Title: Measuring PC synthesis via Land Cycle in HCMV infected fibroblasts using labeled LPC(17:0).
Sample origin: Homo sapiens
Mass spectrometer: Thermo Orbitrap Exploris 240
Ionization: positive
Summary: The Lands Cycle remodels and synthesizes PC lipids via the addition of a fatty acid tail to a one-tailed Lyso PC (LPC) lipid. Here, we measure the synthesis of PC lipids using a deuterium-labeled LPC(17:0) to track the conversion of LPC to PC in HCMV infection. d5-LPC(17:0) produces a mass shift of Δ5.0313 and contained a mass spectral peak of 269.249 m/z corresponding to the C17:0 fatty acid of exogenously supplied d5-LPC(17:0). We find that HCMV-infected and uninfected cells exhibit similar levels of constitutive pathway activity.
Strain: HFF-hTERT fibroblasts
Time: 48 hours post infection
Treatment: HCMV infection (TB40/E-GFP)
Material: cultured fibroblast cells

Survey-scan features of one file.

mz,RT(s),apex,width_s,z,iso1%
333.1670,115,1.2e5,10,-,-
337.1620,115,1.1e5,21,-,-
209.1172,115,9.4e4,49,-,-
206.1306,115,8.5e4,4,-,-
426.3061,115,6.8e4,28,-,-
265.1797,116,2.2e5,5,1,14
342.1910,116,1.6e5,21,-,-
767.5753,116,1.4e5,5,-,-
255.1591,116,1.3e5,20,-,-
351.2376,116,1.2e5,23,-,-
367.1321,116,1.0e5,29,-,-
299.1620,116,8.5e4,7,-,-
1310.0614,116,7.5e4,3,-,-
297.1698,116,7.0e4,9,-,-
261.1848,116,6.4e4,13,-,-
279.1590,116,6.3e4,12,-,-
605.3272,116,6.1e4,19,1,56
233.1535,116,5.8e4,18,-,-
263.1634,116,5.7e4,16,-,-
254.8236,116,5.7e4,6,-,-
842.3970,116,5.3e4,10,-,-
770.5337,117,1.4e5,7,-,-
774.5277,117,1.3e5,8,-,-
311.1854,117,1.3e5,12,-,-
762.6201,117,1.1e5,8,-,-
765.5784,117,1.0e5,8,-,-
221.1171,117,9.6e4,7,-,-
760.6230,117,7.7e4,7,-,-
757.6646,117,7.6e4,10,-,-
1308.0640,117,7.3e4,3,-,-
768.5367,117,7.0e4,7,-,-
766.6140,117,6.2e4,8,-,-
750.7124,117,6.2e4,5,-,-
1306.0676,117,5.4e4,4,-,-
242.2842,118,2.3e5,16,1,16
769.5725,118,1.2e5,6,-,-
267.1954,118,1.1e5,14,-,-
277.1797,118,1.1e5,15,-,-
608.5663,118,8.2e4,10,-,-
247.1692,118,7.9e4,22,-,-
755.6676,118,7.5e4,5,-,-
764.6169,118,7.4e4,7,-,-
305.2110,118,7.3e4,39,-,-
759.6617,118,7.3e4,5,-,-
771.5693,118,7.2e4,5,-,-
329.0050,118,6.4e4,14,-,-
426.3142,118,5.6e4,16,-,-
1016.2726,118,5.3e4,4,-,-
818.3584,119,2.0e5,27,-,-
323.1855,119,1.0e5,16,-,-
259.1692,119,7.6e4,16,-,-
293.1742,119,5.7e4,9,-,-
267.1226,119,3.2e5,7,-,-
440.2814,119,2.7e5,23,1,19
341.1959,119,1.6e5,14,-,-
277.1435,119,1.6e5,24,-,-
295.1902,119,7.4e4,8,-,-
209.0597,119,6.3e4,26,-,-
419.2403,120,3.0e5,16,1,29
285.1332,120,1.1e5,16,-,-
572.4001,120,8.9e4,30,-,-
281.1019,120,8.4e4,24,-,-
439.2850,120,7.2e4,21,-,-
251.1642,120,7.0e4,19,-,-
706.3064,120,5.8e4,25,-,-
223.1692,120,5.7e4,37,-,-
249.1848,121,1.0e5,17,-,-
303.1954,121,5.8e4,16,-,-
819.3619,122,8.6e4,31,-,-
445.2367,122,7.8e4,26,-,-
345.2060,122,6.7e4,21,-,-
414.2850,123,7.1e4,17,-,-
221.1536,123,5.7e4,32,-,-
502.3854,123,7.1e4,19,-,-
327.0080,123,6.7e4,19,-,-
413.2169,123,5.4e4,13,-,-
218.1539,125,8.3e4,24,-,-
221.1171,127,7.4e4,11,-,-
528.3741,127,6.9e4,22,-,-
541.3945,128,1.4e5,25,1,34
321.1670,128,9.7e4,27,1,27
267.1953,128,8.1e4,6,-,-
237.1849,128,6.0e4,34,-,-
304.2998,129,6.5e4,34,-,-
267.1226,130,2.1e5,26,-,-
470.3323,130,8.5e4,30,-,-
267.1955,132,7.8e4,16,-,-
273.0909,132,1.6e5,39,1,23
271.1692,132,7.0e4,27,-,-
363.2318,134,6.0e4,26,-,-
209.1900,137,2.4e5,37,-,-
431.2192,137,8.6e4,33,1,35
285.0943,137,6.0e4,28,-,-
409.2373,137,1.1e5,24,-,-
674.5044,140,3.8e5,28,1,38
322.1800,140,9.7e4,21,-,-
594.1605,141,7.7e4,26,-,-
368.2413,142,2.2e5,19,1,12
241.1774,142,6.0e4,21,-,-
556.2751,143,7.5e4,24,-,-
294.1851,143,5.2e4,21,-,-
251.2005,146,1.0e5,39,1,20
233.1900,146,5.5e4,32,-,-
291.1927,147,5.6e4,19,-,-
484.2541,149,4.0e5,22,-,-
285.1847,149,5.5e4,23,-,-
277.1798,150,1.2e5,5,-,-
209.1171,150,7.8e4,9,-,-
395.2065,152,6.3e4,21,-,-
277.1798,153,1.7e5,6,-,-
732.5464,153,1.5e5,22,-,-
299.1616,153,7.9e4,35,-,-
327.0780,153,5.4e4,26,-,-
485.2574,154,1.1e5,22,1,18
289.2161,154,8.0e4,44,1,27
234.1619,156,1.5e5,33,-,-
287.2005,156,9.5e4,36,-,-
733.5498,156,6.4e4,25,-,-
209.1171,157,7.7e4,6,-,-
221.1172,159,1.1e5,35,-,-
277.1798,160,1.6e5,13,-,-
209.1172,160,7.9e4,13,-,-
516.2434,164,2.5e5,54,-,-
270.3154,164,6.0e4,37,-,-
269.1899,165,5.3e4,30,-,-
790.5879,170,5.5e4,26,-,-
277.1797,173,1.5e5,12,-,-
390.1701,173,1.0e5,32,-,-
237.1849,175,8.4e4,31,1,19
201.2043,175,7.9e4,34,-,-
200.2009,178,3.8e5,36,-,-
517.2468,179,1.0e5,55,-,-
293.2085,179,9.0e4,46,1,21
332.3311,180,5.9e4,37,-,-
315.1954,183,5.3e4,30,-,-
345.1849,183,1.5e5,35,1,32
301.1409,192,1.1e5,29,-,-
620.4366,193,5.8e4,22,1,32
295.2241,193,6.6e4,45,-,-
399.2507,197,2.1e5,29,1,21
209.1172,200,8.1e4,35,-,-
282.2790,200,5.7e4,52,-,-
542.3241,203,1.1e5,51,-,-
468.3085,208,7.7e4,46,1,29
500.2772,210,9.7e4,44,-,-
329.2111,231,4.1e5,24,-,-
209.1172,231,8.3e4,28,-,-
330.3366,235,1.4e5,45,-,-
425.2146,236,7.4e4,23,-,-
330.2144,239,1.0e5,22,-,-
495.3275,239,7.9e4,39,-,-
570.3188,241,7.9e4,28,1,38
494.3241,242,3.0e5,47,-,-
273.2212,244,6.3e4,23,-,-
482.3240,244,8.9e4,24,-,-
547.2600,249,9.1e4,25,-,-
286.3103,249,6.0e4,16,-,-
522.3189,251,1.8e5,23,1,25
526.2927,253,5.9e5,24,1,30
545.3430,253,3.9e5,23,-,-
568.3395,253,3.5e5,23,-,-
524.2746,253,6.8e5,23,-,-
548.2746,253,2.9e5,24,1,33
546.2566,254,3.3e5,24,-,-
503.2961,254,3.1e5,24,-,-
385.2737,254,2.0e5,24,1,32
566.3215,254,9.2e4,20,1,35
362.2770,254,6.8e4,24,-,-
402.3578,254,5.5e4,22,-,-
608.2269,254,5.3e4,19,-,-
569.3430,255,1.4e5,18,-,-
570.2565,255,1.3e5,25,-,-
372.1594,256,1.2e5,17,1,25
361.2737,257,2.5e5,25,-,-
520.3397,257,2.0e5,21,1,36
390.3578,257,1.5e5,21,1,38
225.2213,257,6.8e4,18,-,-
614.2436,257,6.0e4,17,-,-
390.1701,257,5.6e4,16,-,-
525.2780,258,2.0e5,22,-,-
574.2513,258,1.7e5,16,-,-
311.1794,258,1.2e5,16,-,-
555.2909,258,8.8e4,14,-,-
546.3461,258,6.9e4,19,-,-
537.3451,258,6.3e4,16,-,-
504.2990,258,5.6e4,18,-,-
254.2478,258,5.3e4,7,-,-
576.2694,259,1.1e5,16,-,-
295.2241,259,8.4e4,27,-,-
596.3345,261,2.0e5,16,-,-
548.3346,261,1.3e5,16,-,-
273.0909,262,1.7e5,16,-,-
556.4416,262,7.8e4,14,-,-
508.3396,262,9.0e4,23,-,-
311.2943,262,7.0e4,14,-,-
315.1742,263,4.8e5,14,1,23
530.2876,263,4.7e5,16,1,31
552.2696,263,2.6e5,16,1,29
389.2687,263,1.1e5,13,1,35
600.4679,263,7.1e4,16,1,37
